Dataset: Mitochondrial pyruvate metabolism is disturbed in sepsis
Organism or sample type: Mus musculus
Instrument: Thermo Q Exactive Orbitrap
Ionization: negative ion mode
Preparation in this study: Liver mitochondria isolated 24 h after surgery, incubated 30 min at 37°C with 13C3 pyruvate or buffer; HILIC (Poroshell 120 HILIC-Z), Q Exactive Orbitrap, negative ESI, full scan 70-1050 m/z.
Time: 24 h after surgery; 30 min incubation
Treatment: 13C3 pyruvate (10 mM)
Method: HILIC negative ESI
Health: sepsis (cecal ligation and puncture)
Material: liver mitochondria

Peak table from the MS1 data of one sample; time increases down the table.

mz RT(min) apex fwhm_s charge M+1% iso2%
546.419 32.66 5.1e5 13 1 37 -
353.315 32.67 4.0e6 15 1 24 -
383.326 32.67 5.0e5 21 - - -
833.516 32.70 3.9e6 29 - - -
463.327 32.70 1.6e6 149 - - -
590.446 32.71 5.2e6 23 1 38 6
858.519 32.71 3.9e6 30 - - -
339.299 32.72 8.9e5 42 1 24 -
539.370 32.72 5.0e5 20 - - -
401.337 32.74 8.8e5 47 1 25 -
578.346 32.75 1.6e6 92 - - -
487.375 32.75 1.1e6 21 - - -
96.009 32.75 9.9e5 180 - - -
323.305 32.75 7.4e5 21 1 26 -
341.315 32.75 7.0e5 16 1 21 -
346.284 32.76 9.1e5 21 - - -
432.384 32.76 7.8e5 20 1 32 -
857.515 32.77 7.9e6 30 - - -
454.353 32.77 5.0e5 28 - - -
394.331 32.78 7.3e5 16 1 27 -
507.371 32.78 4.8e5 120 - - -
75.009 32.79 1.5e6 9 - - -
609.321 32.79 6.8e5 17 - - -
296.266 32.86 7.0e5 16 - - -
455.384 32.87 7.0e6 18 - - -
553.385 32.88 1.5e6 21 1 32 -
579.350 32.88 5.7e5 61 - - -
741.470 32.88 5.3e5 14 - - -
537.391 32.89 4.0e6 23 1 32 6
513.346 32.89 1.8e6 23 1 30 32
335.269 32.89 9.8e5 26 1 28 -
729.470 32.89 6.7e5 13 1 46 -
540.365 32.89 5.3e5 22 - - -
395.363 32.90 5.3e6 15 1 24 3
452.277 32.90 4.1e6 56 1 24 -
295.263 32.90 3.0e6 17 - - -
456.388 32.90 2.0e6 17 1 14 -
378.336 32.90 8.7e5 20 1 29 -
357.278 32.91 3.7e6 16 1 26 -
431.340 32.91 1.5e6 16 - - -
433.337 32.91 5.4e5 14 - - -
438.358 32.93 3.3e6 18 1 27 -
818.589 32.93 8.2e5 162 - - -
836.532 32.95 9.7e5 51 - - -
457.363 32.96 6.9e5 25 - - -
560.435 33.00 4.1e6 16 1 35 7
602.446 33.01 7.0e6 18 - - -
279.243 33.01 1.1e6 29 - - -
469.364 33.01 7.2e5 21 - - -
806.495 33.05 3.4e6 38 1 49 14
603.449 33.05 2.4e6 17 - - -
346.284 33.05 1.0e6 34 - - -
834.526 33.06 6.9e6 56 1 50 -
568.506 33.06 4.6e5 15 - - -
839.484 33.09 1.3e6 16 - - -
469.437 33.10 1.1e6 18 1 29 -
424.389 33.10 7.7e5 21 1 29 -
572.435 33.10 6.9e5 24 - - -
212.070 33.10 5.8e5 29 - - -
134.895 33.14 8.4e5 60 - - -
840.487 33.16 7.5e5 16 - - -
526.458 33.18 8.4e5 44 1 37 -
284.266 33.19 1.1e7 3 - - -
815.484 33.19 3.0e6 18 - - -
492.405 33.22 8.2e5 17 - - -
816.487 33.23 1.7e6 18 - - -
363.324 33.25 8.8e5 29 - - -
213.074 33.26 6.2e5 136 - - -
782.495 33.27 2.6e6 36 - - -
333.278 33.27 1.2e6 17 - - -
746.504 33.29 1.4e6 24 1 23 -
284.258 33.29 5.6e5 5 - - -
883.530 33.30 1.3e7 29 1 53 -
283.254 33.30 3.2e6 5 1 25 -
775.538 33.30 1.1e6 17 1 17 -
697.438 33.30 1.1e6 130 - - -
793.490 33.30 7.1e5 14 - - -
783.499 33.31 1.3e6 31 - - -
773.532 33.33 6.6e6 30 1 52 -
745.501 33.33 2.7e6 26 - - -
629.554 33.33 9.7e5 18 - - -
70.818 33.33 9.2e5 16 - - -
442.389 33.33 7.4e5 19 - - -
316.260 33.33 6.2e5 16 - - -
729.624 33.33 5.7e5 17 - - -
284.274 33.33 5.4e5 16 - - -
567.536 33.34 9.7e6 14 1 39 8
791.484 33.34 4.8e6 15 1 52 -
860.534 33.34 3.2e6 28 1 25 -
767.485 33.34 2.9e6 18 1 46 11
319.239 33.34 1.4e6 17 1 23 38
343.283 33.34 1.1e6 17 1 23 -
365.265 33.34 8.7e5 19 - - -
112.001 33.34 6.6e5 186 - - -
508.349 33.34 5.2e5 54 - - -
810.526 33.35 8.0e6 48 1 51 -
615.538 33.35 2.2e6 19 1 41 -
329.268 33.35 1.7e6 17 - - -
393.266 33.35 1.0e6 18 1 24 -
823.547 33.36 9.5e5 28 - - -
